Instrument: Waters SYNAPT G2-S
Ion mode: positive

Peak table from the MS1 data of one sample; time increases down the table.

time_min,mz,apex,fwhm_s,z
7.41,200.129,3.0e2,25,-
7.41,836.248,3.0e2,25,-
7.41,342.016,2.5e2,20,-
7.41,118.143,2.4e2,25,-
7.41,118.245,2.4e2,20,-
7.46,160.901,1.4e3,16,-
7.46,240.109,1.2e3,21,-
7.46,705.128,4.6e2,36,-
7.46,104.053,4.0e2,16,-
7.46,348.326,4.0e2,40,-
7.46,782.150,2.2e2,25,-
7.46,740.457,2.2e2,28,-
7.54,331.208,5.8e2,73,-
7.54,804.243,4.2e2,32,-
7.54,118.309,3.8e2,33,-
7.54,349.182,2.3e2,28,-
7.60,220.083,7.6e2,28,-
7.60,206.120,6.8e2,33,-
7.60,550.623,6.5e2,48,-
7.60,721.499,6.5e2,28,1
7.60,212.237,5.8e2,33,-
7.60,725.227,5.8e2,32,1
7.60,429.088,4.3e2,80,-
7.60,371.227,4.2e2,64,-
7.60,219.188,3.8e2,49,-
7.60,401.237,3.6e2,36,-
7.60,388.393,3.1e2,51,-
7.60,266.197,2.9e2,44,-
7.60,389.248,2.3e2,43,-
7.60,810.748,2.2e2,36,-
7.68,433.245,1.2e3,15,-
7.68,222.170,1.1e3,23,-
7.68,514.533,1.1e3,108,-
7.68,238.093,9.4e2,25,-
7.68,642.917,4.4e2,33,-
7.68,305.159,3.5e2,48,-
7.68,780.150,3.5e2,32,-
7.68,307.201,2.4e2,45,-
7.74,179.035,1.2e3,23,-
7.74,308.184,9.1e2,53,-
7.74,276.049,9.0e2,28,-
7.74,435.987,7.6e2,40,-
7.74,479.952,7.1e2,45,-
7.74,133.076,5.2e2,23,-
7.74,209.201,4.2e2,53,-
7.74,357.210,3.7e2,49,-
7.74,369.382,3.0e2,63,-
7.74,111.092,2.8e2,36,-
7.74,122.981,2.7e2,23,-
7.74,789.912,2.5e2,20,-
7.74,512.412,2.4e2,43,-
7.74,497.235,2.2e2,36,-
7.74,608.384,2.2e2,33,-
7.74,751.216,1.7e2,32,-
7.79,318.190,9.7e2,15,-
7.79,181.170,9.6e2,73,-
7.79,273.167,8.6e2,33,-
7.79,260.073,7.5e2,28,-
7.79,350.927,7.5e2,52,-
7.79,120.982,7.3e2,20,-
7.79,751.229,7.2e2,45,-
7.79,721.510,5.6e2,43,-
7.79,821.865,5.6e2,28,-
7.79,642.924,4.6e2,32,-
7.79,181.033,4.4e2,23,-
7.79,620.929,4.3e2,20,-
7.79,781.148,4.2e2,48,-
7.79,207.031,3.9e2,56,-
7.79,195.185,3.9e2,52,-
7.79,497.921,3.6e2,33,-
7.79,125.107,3.4e2,33,-
7.79,644.920,3.4e2,25,-
7.87,658.895,1.2e3,28,-
7.87,674.868,7.8e2,28,-
7.87,326.377,6.7e2,60,-
7.87,409.184,6.1e2,45,-
7.87,142.035,4.3e2,60,-
7.87,283.173,4.2e2,96,-
7.87,195.122,3.9e2,23,-
7.87,306.306,3.7e2,48,-
7.87,180.103,3.7e2,16,-
7.87,242.281,2.2e2,28,-
7.93,119.118,1.3e3,12,-
7.93,203.931,9.5e2,48,-
7.93,217.105,8.5e2,52,-
7.93,124.087,7.4e2,28,-
7.93,763.216,6.3e2,68,-
7.93,226.145,5.2e2,43,-
7.93,346.309,4.8e2,76,-
7.93,457.969,4.6e2,25,-
7.93,125.026,4.4e2,53,-
7.93,149.059,3.0e2,51,-
7.93,165.966,2.5e2,33,-
8.01,511.898,1.4e3,36,-
8.01,126.037,1.3e3,16,-
8.01,113.029,1.2e3,16,-
8.01,636.907,6.7e2,28,-
8.01,527.872,4.8e2,28,-
8.01,801.876,4.7e2,16,-
8.01,271.201,4.3e2,63,-
